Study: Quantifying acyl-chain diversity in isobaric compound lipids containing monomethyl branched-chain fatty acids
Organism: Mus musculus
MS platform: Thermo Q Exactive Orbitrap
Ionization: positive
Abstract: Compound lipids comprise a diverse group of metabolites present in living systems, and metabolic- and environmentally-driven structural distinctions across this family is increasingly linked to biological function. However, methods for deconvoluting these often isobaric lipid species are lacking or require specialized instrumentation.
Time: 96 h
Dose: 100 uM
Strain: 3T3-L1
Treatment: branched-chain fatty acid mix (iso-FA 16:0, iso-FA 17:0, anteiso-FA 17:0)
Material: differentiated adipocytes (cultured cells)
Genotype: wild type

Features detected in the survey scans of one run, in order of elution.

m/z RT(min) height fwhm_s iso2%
521.456 22.15 7.8e5 23 -
715.528 22.15 5.2e5 13 -
820.703 22.15 5.1e5 25 -
819.707 22.15 4.0e5 16 -
423.346 22.15 4.0e5 13 -
1063.814 22.15 3.3e5 12 -
1324.086 22.17 4.2e5 8 40
731.496 22.17 3.2e5 10 45
395.315 22.18 1.2e6 15 -
810.638 22.18 6.6e5 6 -
398.334 22.18 3.2e5 10 -
772.620 22.19 7.1e5 6 -
770.651 22.19 5.2e5 9 23
720.613 22.21 1.8e6 17 -
689.511 22.21 1.8e6 14 14
616.603 22.21 9.8e5 5 -
634.613 22.21 8.2e5 6 -
668.522 22.21 4.7e5 14 -
725.568 22.21 4.1e5 15 -
716.530 22.21 3.1e5 12 -
844.677 22.22 8.3e5 6 -
796.665 22.22 3.9e5 21 -
668.536 22.22 3.3e5 11 -
579.534 22.24 1.3e6 6 12
619.527 22.24 1.1e6 6 12
645.543 22.24 9.5e5 6 -
605.550 22.24 4.7e5 6 -
339.289 22.24 3.7e5 6 -
647.522 22.25 2.8e6 13 11
671.594 22.25 1.9e6 13 -
640.587 22.25 1.6e6 5 -
383.315 22.25 1.1e6 8 -
614.572 22.25 8.2e5 6 -
341.304 22.25 6.5e5 5 -
313.273 22.25 4.3e5 9 -
537.487 22.27 5.8e5 7 -
663.496 22.27 5.0e5 12 -
834.718 22.30 1.4e6 7 -
839.675 22.30 7.9e5 16 -
768.669 22.30 5.4e5 14 16
729.543 22.31 7.0e5 13 -
735.733 22.31 5.2e5 6 -
749.749 22.31 3.5e5 5 -
737.648 22.32 1.7e6 15 -
732.613 22.32 7.1e5 23 -
437.362 22.32 6.7e5 11 -
823.721 22.32 5.5e5 25 -
369.299 22.34 1.4e6 11 -
758.629 22.34 3.9e5 14 -
1128.315 22.35 9.9e5 5 109
794.686 22.37 3.3e6 6 22
633.637 22.37 3.4e5 6 -
264.268 22.38 4.0e5 10 -
784.665 22.38 3.6e5 7 -
874.749 22.40 4.8e5 8 -
810.717 22.41 1.7e6 13 -
644.595 22.41 1.2e6 7 -
848.733 22.41 1.1e6 10 -
815.671 22.41 1.1e6 7 -
561.487 22.41 7.3e5 13 -
519.440 22.41 5.6e5 10 -
850.748 22.43 1.4e6 22 -
762.660 22.43 1.2e6 8 -
535.472 22.43 1.1e6 14 -
825.736 22.43 8.7e5 24 -
552.571 22.43 6.8e5 5 -
790.692 22.43 5.5e5 7 -
776.676 22.43 5.2e5 8 -
603.548 22.43 5.1e5 8 -
269.226 22.43 3.7e5 4 -
807.707 22.43 3.3e5 9 -
739.584 22.44 1.7e6 8 12
411.346 22.44 1.3e6 6 -
689.559 22.44 1.3e6 15 -
704.530 22.44 8.4e5 15 12
682.658 22.44 6.2e5 15 -
682.647 22.44 4.5e5 8 -
1077.829 22.44 3.2e5 12 -
829.686 22.45 1.4e6 23 -
855.704 22.45 1.1e6 18 -
853.689 22.45 6.7e5 16 -
1352.117 22.45 5.4e5 6 38
727.562 22.47 1.6e6 6 16
744.591 22.48 1.0e6 6 17
749.547 22.48 4.6e5 5 -
662.644 22.48 3.6e5 5 -
746.629 22.53 4.4e5 21 -
848.694 22.53 4.1e5 5 -
630.618 22.54 3.5e6 6 10
648.629 22.54 3.4e6 6 14
826.709 22.54 3.3e5 8 37
546.400 22.56 3.1e5 126 -
745.511 22.56 3.0e5 14 48
409.331 22.57 2.3e6 7 -
703.527 22.57 1.7e6 15 -
577.519 22.57 1.5e6 6 -
668.581 22.57 1.0e6 4 -
1326.101 22.57 3.0e5 7 86
1202.334 22.58 1.5e6 6 102
654.567 22.58 6.0e5 5 -
761.647 22.58 5.6e5 27 -
642.565 22.58 3.6e5 7 -
743.558 22.60 5.3e5 13 -
451.377 22.60 4.1e5 12 -
727.584 22.61 2.8e6 16 13
740.674 22.61 2.6e6 8 15
699.630 22.61 1.8e6 19 -
551.503 22.61 1.7e6 7 9
677.511 22.61 1.2e6 6 -
786.633 22.61 7.9e5 6 -
381.299 22.61 3.0e5 9 -
824.732 22.63 1.5e6 25 -
760.644 22.64 9.6e5 26 -
425.362 22.64 4.7e5 9 -
533.456 22.64 3.3e5 27 -
760.585 22.66 1.1e6 5 -
732.553 22.66 8.8e5 4 -
703.574 22.66 8.3e5 15 -
746.568 22.66 7.6e5 3 -
820.737 22.66 4.2e5 4 -
788.615 22.66 3.9e5 7 -
573.487 22.69 3.8e5 23 -
864.764 22.70 2.6e6 10 -
869.720 22.70 1.9e6 11 -
575.503 22.70 1.5e6 10 -
888.765 22.70 7.3e5 10 -
847.738 22.70 4.6e5 10 -
920.828 22.70 4.5e5 47 -
918.812 22.70 3.3e5 9 -
895.736 22.70 3.1e5 15 -
862.749 22.71 2.8e6 9 -
547.472 22.71 2.2e6 15 -
867.705 22.71 1.5e6 10 -
753.600 22.71 1.2e6 13 16
890.781 22.71 7.5e5 10 -
523.472 22.71 5.8e5 12 -
908.827 22.71 5.0e5 28 -
906.812 22.71 4.9e5 33 -
803.712 22.71 4.9e5 8 -
829.726 22.71 4.4e5 15 -
922.843 22.71 4.4e5 43 -
932.827 22.71 4.2e5 8 -
859.678 22.71 4.0e5 7 25
946.842 22.71 3.9e5 7 -
821.721 22.73 8.2e5 7 -
866.708 22.73 5.7e5 6 -
817.688 22.74 5.8e5 24 23
708.733 22.74 4.5e5 7 -
813.735 22.74 3.8e5 23 -
618.618 22.76 2.0e6 6 10
636.629 22.76 1.7e6 6 12
621.629 22.76 1.0e6 7 11
658.611 22.76 5.8e5 5 -
722.749 22.76 5.6e5 7 -
675.553 22.77 3.0e6 10 -
717.542 22.77 9.1e5 16 -
786.661 22.77 8.9e5 16 -
423.346 22.79 6.6e5 12 -
1276.354 22.80 1.3e6 6 -
691.527 22.80 4.7e5 10 -
397.330 22.82 1.4e6 10 -
677.559 22.83 3.5e5 9 -
640.587 22.86 7.6e5 8 -
369.336 22.86 6.4e5 8 -
857.720 22.87 1.7e6 17 -
563.503 22.87 1.4e6 30 -
607.566 22.87 1.1e6 7 11
647.558 22.87 6.1e5 7 -
535.508 22.87 4.8e5 7 -
465.394 22.89 9.0e5 9 -
812.733 22.89 7.1e5 26 -
866.708 22.89 6.5e5 7 -
840.693 22.89 3.6e5 18 -
642.603 22.90 5.6e5 7 -
808.697 22.90 4.7e5 6 -
341.304 22.90 4.5e5 6 -
852.727 22.90 3.0e5 14 -
757.574 22.92 9.6e5 10 25
858.722 22.92 9.6e5 16 -
760.584 22.92 7.6e5 6 -
732.560 22.92 7.3e5 10 -
746.567 22.92 5.1e5 5 -
654.567 22.92 5.0e5 3 -
519.440 22.92 4.7e5 7 -
668.582 22.92 3.6e5 8 -
812.675 22.93 8.7e5 11 -
883.735 22.93 7.9e5 13 20
879.783 22.93 7.6e5 18 -
774.660 22.94 9.3e5 25 -
731.558 22.96 1.0e6 11 -
437.362 22.96 9.3e5 13 -
439.378 22.96 6.7e5 9 -
878.742 22.96 4.7e5 14 -
835.740 22.97 3.7e5 16 -
852.764 22.99 1.9e6 25 -
876.764 22.99 1.1e6 16 -
790.691 23.00 3.1e6 13 -
1350.372 23.00 1.3e6 5 -
826.748 23.00 9.6e5 22 16
846.755 23.00 9.2e5 12 -
831.702 23.00 8.3e5 14 16
833.743 23.00 7.9e5 12 -
537.488 23.00 7.6e5 15 -
783.592 23.00 6.6e5 12 20
564.506 23.00 6.2e5 31 -
881.720 23.00 5.5e5 16 -
491.409 23.00 4.7e5 10 -
879.744 23.02 3.1e5 13 -
391.310 23.05 3.1e5 197 -
672.626 23.06 1.7e6 7 15
751.761 23.06 3.8e5 7 -
844.742 23.06 3.8e5 10 -
264.268 23.06 3.4e5 6 -
752.766 23.06 3.0e5 5 -
737.748 23.07 5.1e5 6 -
580.602 23.07 4.6e5 6 -
793.631 23.09 9.4e5 17 -
732.614 23.09 4.6e5 7 -
654.602 23.09 3.3e5 14 -
689.568 23.10 2.9e6 7 10
754.690 23.10 2.2e6 8 10
713.644 23.10 1.8e6 16 -
411.346 23.10 1.6e6 9 -
800.676 23.10 9.3e5 18 -
769.710 23.10 7.7e5 9 -
705.542 23.10 5.1e5 7 -
728.664 23.12 3.1e5 19 -
209.081 23.13 1.0e6 242 -
838.691 23.13 8.3e5 9 -
453.394 23.13 4.2e5 11 -
800.715 23.15 2.2e6 7 16
786.699 23.15 1.9e6 7 -
864.707 23.15 1.5e6 7 18
721.577 23.15 1.4e6 7 14
772.683 23.15 5.3e5 6 -
934.843 23.15 3.9e5 38 -
744.653 23.15 3.8e5 6 -
391.257 23.15 3.1e5 233 -
880.722 23.16 3.1e5 8 -
479.409 23.18 5.4e5 16 -
854.708 23.19 6.1e5 8 -
682.597 23.19 5.7e5 4 -
696.614 23.19 4.6e5 4 -
505.424 23.19 4.6e5 8 -
656.582 23.19 3.4e5 6 -
533.456 23.19 3.1e5 9 -
832.739 23.20 1.5e6 11 -
860.770 23.20 1.2e6 9 15
847.759 23.20 8.9e5 9 -
797.607 23.20 8.6e5 9 22
771.590 23.20 8.5e5 14 20
819.726 23.20 7.8e5 11 -
523.508 23.20 3.4e5 6 -
805.709 23.22 1.6e6 12 -
1425.392 23.22 1.4e6 5 93
587.503 23.22 9.7e5 8 -
1424.391 23.22 9.2e5 6 -
897.751 23.22 5.5e5 20 27
745.574 23.23 8.2e5 14 -
826.691 23.23 7.1e5 14 -
451.378 23.23 6.1e5 14 -
664.660 23.23 4.2e5 6 -
866.780 23.25 2.2e6 18 -
577.519 23.25 1.4e6 24 11
892.796 23.25 1.1e6 16 -
576.506 23.25 5.5e5 23 -
849.754 23.25 5.1e5 13 -
646.649 23.25 4.5e5 7 -
871.735 23.26 1.8e6 17 16
890.780 23.26 9.4e5 15 -
845.718 23.29 1.6e6 13 15
703.584 23.29 1.6e6 9 12
868.790 23.29 6.9e5 17 -
870.723 23.29 6.2e5 30 -
425.362 23.29 5.2e5 11 -
652.660 23.29 4.0e5 6 -
551.503 23.31 1.6e6 20 8
840.764 23.31 1.6e6 15 14
895.737 23.31 6.7e5 11 -
882.807 23.31 3.8e5 13 -
896.824 23.31 3.2e5 17 -
823.738 23.31 3.1e5 11 -
890.724 23.32 3.3e5 8 -
858.758 23.33 3.7e5 16 -
807.647 23.35 1.0e6 10 21
874.681 23.35 3.1e5 9 -
819.647 23.36 8.3e5 9 -
845.662 23.36 6.7e5 7 -
880.795 23.41 8.6e5 19 -
885.750 23.41 8.4e5 15 21
896.742 23.41 4.1e5 18 -
591.534 23.41 3.9e5 12 -
509.362 23.41 3.8e5 7 -
494.411 23.41 3.1e5 120 -
840.682 23.42 1.5e6 3 -
878.724 23.42 1.3e6 9 15
878.780 23.42 1.1e6 17 -
883.738 23.42 8.6e5 25 -
839.666 23.42 7.3e5 5 -
854.702 23.42 7.2e5 6 27
535.378 23.42 4.7e5 7 -
713.548 23.42 4.7e5 8 -
603.440 23.42 4.6e5 6 -
577.425 23.42 4.4e5 5 -
399.252 23.42 4.4e5 6 -
441.299 23.42 4.1e5 6 -
833.584 23.42 3.9e5 4 -
523.378 23.42 3.2e5 6 -
1498.410 23.44 7.5e5 5 -
859.731 23.44 7.1e5 15 -
467.315 23.44 5.8e5 5 -
645.487 23.44 4.5e5 7 -
904.795 23.44 3.8e5 15 -
827.590 23.44 3.1e5 11 -
786.610 23.45 8.1e5 12 -
854.778 23.45 7.2e5 21 -
764.733 23.45 5.7e5 11 -
880.759 23.45 3.9e5 18 -
591.440 23.45 3.4e5 4 -
493.425 23.46 3.3e6 7 -
852.708 23.46 1.2e6 10 -
894.737 23.46 7.3e5 8 -
881.799 23.46 5.6e5 20 -
853.607 23.46 4.9e5 10 -
884.738 23.46 4.6e5 10 -
863.635 23.46 4.1e5 10 -
565.519 23.48 6.4e5 16 -
547.471 23.49 3.5e6 8 -
811.620 23.49 3.4e6 9 -
785.606 23.49 1.8e6 12 -
1542.290 23.49 1.6e6 7 54
1568.306 23.49 1.4e6 7 53
873.682 23.49 6.8e5 8 -
773.664 23.49 6.6e5 6 -
787.609 23.49 3.5e5 12 -
1516.275 23.51 1.2e6 9 47
465.393 23.52 1.1e6 10 -
467.409 23.52 1.1e6 9 -
522.460 23.52 6.1e5 9 -
840.707 23.54 3.1e6 10 -
871.679 23.54 1.4e6 7 -
759.589 23.54 8.0e5 18 -
1490.257 23.54 5.9e5 10 61
854.609 23.54 3.9e5 10 -
369.336 23.55 8.4e5 7 -
642.602 23.57 6.6e5 7 -
537.523 23.57 6.2e5 7 -
845.661 23.57 4.7e5 11 -
491.409 23.61 4.5e5 13 -
899.765 23.61 4.0e5 8 -
717.599 23.62 1.2e6 11 14
942.755 23.62 3.4e5 8 -
837.638 23.64 8.6e5 9 25
1573.429 23.64 8.2e5 6 97
439.378 23.64 7.3e5 13 -
901.806 23.64 6.7e5 8 -
1572.427 23.64 4.3e5 6 -
895.815 23.64 3.3e5 12 -
872.770 23.65 1.4e6 9 -
858.756 23.65 1.0e6 10 -
783.723 23.65 5.8e5 28 -
545.456 23.65 3.7e5 10 -
1530.289 23.65 3.6e5 8 60
887.695 23.65 3.1e5 22 -
828.706 23.67 2.8e6 19 -
886.787 23.67 1.2e6 10 -
892.793 23.67 6.2e5 16 -
773.605 23.69 9.3e5 7 -
866.778 23.69 7.4e5 12 -
833.662 23.69 5.8e5 14 -
1556.306 23.69 3.6e5 10 54
897.693 23.71 3.3e6 6 19
913.668 23.71 3.9e5 6 -
948.801 23.71 3.3e5 7 45
872.682 23.72 6.9e5 8 -
962.816 23.72 3.8e5 9 -
920.768 23.74 7.1e5 8 -
394.293 23.74 3.4e5 17 -
656.618 23.75 3.2e5 7 -
547.471 23.77 2.9e6 9 -
663.453 23.77 1.1e6 3 -
1596.335 23.77 1.0e6 6 58
787.681 23.77 7.2e5 7 -
762.662 23.77 6.5e5 5 -
565.566 23.77 6.0e5 5 -
867.622 23.77 5.5e5 9 37
201.175 23.77 3.1e5 8 -
825.636 23.78 2.7e6 9 24
561.487 23.78 1.2e6 7 -
453.393 23.78 4.9e5 18 -
590.425 23.78 4.5e5 24 -
877.650 23.78 3.5e5 9 -
1570.321 23.80 1.4e6 9 68
1518.290 23.80 9.1e5 9 45
494.428 23.80 4.3e5 8 -
761.664 23.80 3.9e5 7 -
1493.275 23.80 3.4e5 9 -
519.440 23.81 2.1e6 8 -
782.716 23.81 1.6e6 25 -
1544.304 23.81 1.3e6 10 58
